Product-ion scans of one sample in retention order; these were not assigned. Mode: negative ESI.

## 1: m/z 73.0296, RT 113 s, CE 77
63.061 Th, 0.8
73.030 Th, 100.0

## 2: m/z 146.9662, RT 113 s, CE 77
61.988 Th, 100.0

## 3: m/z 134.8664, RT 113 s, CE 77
42.770 Th, 1.5
47.799 Th, 1.5
86.187 Th, 1.3
99.926 Th, 1.8
134.866 Th, 100.0

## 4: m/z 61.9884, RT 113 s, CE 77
45.994 Th, 6.3
61.988 Th, 100.0

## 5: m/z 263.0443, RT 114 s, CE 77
54.665 Th, 72.2
73.996 Th, 80.6
80.505 Th, 67.9
82.390 Th, 63.3
99.681 Th, 74.1
116.072 Th, 100.0

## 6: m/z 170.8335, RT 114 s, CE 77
74.068 Th, 44.0
79.958 Th, 80.5
170.834 Th, 100.0

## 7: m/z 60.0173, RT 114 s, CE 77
59.014 Th, 0.5
59.986 Th, 0.5
60.017 Th, 100.0

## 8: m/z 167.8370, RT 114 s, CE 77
45.921 Th, 4.7
99.991 Th, 4.6
132.868 Th, 100.0
167.836 Th, 13.5

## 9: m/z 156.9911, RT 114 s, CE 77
59.014 Th, 100.0
83.893 Th, 9.4
112.923 Th, 13.4

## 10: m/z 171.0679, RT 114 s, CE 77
170.833 Th, 100.0
171.013 Th, 78.6
171.069 Th, 30.2
171.102 Th, 32.9
171.140 Th, 71.4

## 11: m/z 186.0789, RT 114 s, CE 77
44.234 Th, 83.3
68.374 Th, 100.0
74.932 Th, 99.4
115.635 Th, 82.6
149.164 Th, 78.0

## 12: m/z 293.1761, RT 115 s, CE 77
71.014 Th, 3.7
96.960 Th, 3.7
177.092 Th, 3.1
192.116 Th, 7.8
218.095 Th, 4.0
220.147 Th, 54.3
221.155 Th, 100.0
236.106 Th, 62.4
274.881 Th, 11.3
293.178 Th, 5.9

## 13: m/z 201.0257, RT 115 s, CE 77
58.470 Th, 8.4
59.014 Th, 100.0
66.835 Th, 6.3
95.294 Th, 7.0
156.232 Th, 7.4
168.788 Th, 6.6

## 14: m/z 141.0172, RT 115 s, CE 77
59.014 Th, 100.0

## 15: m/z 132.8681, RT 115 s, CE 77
50.934 Th, 1.8
65.015 Th, 3.1
115.898 Th, 1.6
132.868 Th, 100.0

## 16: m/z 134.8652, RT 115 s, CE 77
43.294 Th, 1.7
62.819 Th, 1.5
69.795 Th, 1.8
71.407 Th, 1.5
79.641 Th, 1.5
116.579 Th, 1.5
134.866 Th, 100.0

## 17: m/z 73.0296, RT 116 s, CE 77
45.332 Th, 1.0
73.030 Th, 100.0

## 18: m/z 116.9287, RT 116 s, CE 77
99.926 Th, 44.2
116.929 Th, 100.0

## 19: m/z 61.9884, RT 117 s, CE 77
45.994 Th, 6.6
61.988 Th, 100.0

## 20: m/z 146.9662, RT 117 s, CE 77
45.994 Th, 4.5
61.989 Th, 100.0

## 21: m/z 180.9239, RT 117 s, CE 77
83.025 Th, 100.0
112.924 Th, 16.6
143.165 Th, 15.3
180.924 Th, 37.1

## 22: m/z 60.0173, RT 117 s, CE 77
60.017 Th, 100.0

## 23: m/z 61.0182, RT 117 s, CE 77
61.018 Th, 100.0

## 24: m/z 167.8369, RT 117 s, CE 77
50.575 Th, 3.0
132.868 Th, 100.0
167.837 Th, 14.5

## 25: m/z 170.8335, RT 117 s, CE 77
44.957 Th, 34.6
67.904 Th, 32.0
170.834 Th, 100.0

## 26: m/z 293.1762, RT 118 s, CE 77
71.014 Th, 7.1
96.960 Th, 5.6
192.116 Th, 7.9
220.147 Th, 53.0
221.155 Th, 100.0
236.106 Th, 59.7
274.881 Th, 10.3
293.176 Th, 3.8

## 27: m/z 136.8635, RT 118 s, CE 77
50.579 Th, 4.3
81.660 Th, 4.6
93.833 Th, 4.6
136.863 Th, 100.0

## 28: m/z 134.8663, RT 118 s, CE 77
128.008 Th, 1.7
134.866 Th, 100.0

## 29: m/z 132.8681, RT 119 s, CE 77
41.519 Th, 1.4
45.363 Th, 1.5
65.015 Th, 3.2
132.868 Th, 100.0

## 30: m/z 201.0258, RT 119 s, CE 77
59.014 Th, 100.0
89.919 Th, 7.4
97.086 Th, 8.1
150.882 Th, 6.3
178.111 Th, 7.3
201.026 Th, 9.6

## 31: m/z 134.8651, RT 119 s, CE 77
44.119 Th, 1.6
66.129 Th, 1.9
68.835 Th, 1.6
70.735 Th, 1.7
113.264 Th, 1.6
134.866 Th, 100.0

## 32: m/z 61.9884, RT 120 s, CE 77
45.994 Th, 7.3
61.988 Th, 100.0

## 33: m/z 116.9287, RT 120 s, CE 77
42.058 Th, 4.7
51.064 Th, 4.1
99.926 Th, 32.9
116.929 Th, 100.0

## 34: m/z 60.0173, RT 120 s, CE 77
60.017 Th, 100.0

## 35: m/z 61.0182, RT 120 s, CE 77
61.018 Th, 100.0

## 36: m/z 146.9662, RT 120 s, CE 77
45.994 Th, 3.7
61.988 Th, 100.0

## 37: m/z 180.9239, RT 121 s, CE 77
41.015 Th, 19.0
61.067 Th, 14.3
83.025 Th, 100.0
92.978 Th, 19.5
180.924 Th, 17.1

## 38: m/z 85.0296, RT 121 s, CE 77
43.449 Th, 50.5
58.284 Th, 59.5
61.047 Th, 49.4
65.903 Th, 51.1
85.030 Th, 100.0

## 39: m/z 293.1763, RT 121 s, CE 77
71.014 Th, 6.6
192.117 Th, 7.1
220.147 Th, 46.6
221.155 Th, 100.0
221.182 Th, 5.2
236.106 Th, 49.1
236.134 Th, 4.4
274.881 Th, 8.5

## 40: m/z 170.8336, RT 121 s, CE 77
67.312 Th, 25.7
94.760 Th, 26.1
117.541 Th, 27.6
170.834 Th, 100.0

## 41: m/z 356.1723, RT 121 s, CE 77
61.988 Th, 86.9
71.402 Th, 100.0
147.993 Th, 96.4
197.566 Th, 99.9

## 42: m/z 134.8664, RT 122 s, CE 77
51.982 Th, 1.6
99.926 Th, 2.2
134.866 Th, 100.0

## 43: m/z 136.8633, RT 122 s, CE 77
94.981 Th, 5.1
136.863 Th, 100.0

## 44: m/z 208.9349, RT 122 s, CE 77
52.067 Th, 79.3
52.188 Th, 92.4
53.348 Th, 94.5
62.102 Th, 100.0
62.820 Th, 82.2
65.896 Th, 84.7
82.506 Th, 91.2
116.287 Th, 85.7
135.850 Th, 85.9

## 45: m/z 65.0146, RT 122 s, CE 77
50.144 Th, 1.3
65.015 Th, 100.0

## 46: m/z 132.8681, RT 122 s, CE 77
44.231 Th, 2.2
51.628 Th, 1.8
65.015 Th, 4.8
121.026 Th, 1.9
132.868 Th, 100.0

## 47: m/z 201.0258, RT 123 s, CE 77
50.475 Th, 6.9
53.461 Th, 7.5
59.014 Th, 100.0
61.988 Th, 7.3
68.808 Th, 8.4
82.959 Th, 7.7

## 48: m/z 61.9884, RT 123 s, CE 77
45.994 Th, 5.8
61.988 Th, 100.0

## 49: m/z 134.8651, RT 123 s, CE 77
48.268 Th, 1.7
57.289 Th, 1.7
64.781 Th, 1.7
99.046 Th, 1.6
112.638 Th, 1.8
115.570 Th, 1.8
134.866 Th, 100.0

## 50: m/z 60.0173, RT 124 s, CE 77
59.985 Th, 0.6
60.017 Th, 100.0

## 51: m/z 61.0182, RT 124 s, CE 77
44.038 Th, 0.5
61.018 Th, 100.0

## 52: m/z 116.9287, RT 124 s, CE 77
50.285 Th, 4.0
63.786 Th, 5.5
69.679 Th, 4.2
95.288 Th, 5.0
99.926 Th, 30.8
100.305 Th, 4.2
105.657 Th, 4.9
116.929 Th, 100.0

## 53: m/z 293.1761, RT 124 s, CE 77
71.014 Th, 6.5
136.863 Th, 3.4
192.115 Th, 6.3
193.161 Th, 3.6
220.147 Th, 50.0
221.155 Th, 100.0
236.106 Th, 59.8
274.882 Th, 13.5

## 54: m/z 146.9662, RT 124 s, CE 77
45.994 Th, 5.1
61.988 Th, 100.0

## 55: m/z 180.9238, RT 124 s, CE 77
41.015 Th, 19.1
59.014 Th, 21.0
83.025 Th, 100.0
133.055 Th, 16.4

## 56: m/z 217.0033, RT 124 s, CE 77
59.014 Th, 100.0
85.972 Th, 17.8
142.044 Th, 17.8
174.991 Th, 24.0

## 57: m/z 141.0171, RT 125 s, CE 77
59.014 Th, 100.0

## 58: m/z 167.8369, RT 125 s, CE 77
54.864 Th, 7.8
59.642 Th, 7.3
120.137 Th, 7.6
132.868 Th, 100.0
167.837 Th, 17.1

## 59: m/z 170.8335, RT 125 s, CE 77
57.372 Th, 30.7
64.192 Th, 33.0
69.150 Th, 34.8
105.197 Th, 34.5
170.835 Th, 100.0

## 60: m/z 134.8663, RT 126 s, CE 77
76.894 Th, 2.4
99.926 Th, 2.2
134.866 Th, 100.0

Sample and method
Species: Escherichia coli
Instrument: Thermo Orbitrap Exploris 240
Run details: dose: 4x MIC; strain: clinical isolate; time: 4 h; material: bacterial cell pellet
Study: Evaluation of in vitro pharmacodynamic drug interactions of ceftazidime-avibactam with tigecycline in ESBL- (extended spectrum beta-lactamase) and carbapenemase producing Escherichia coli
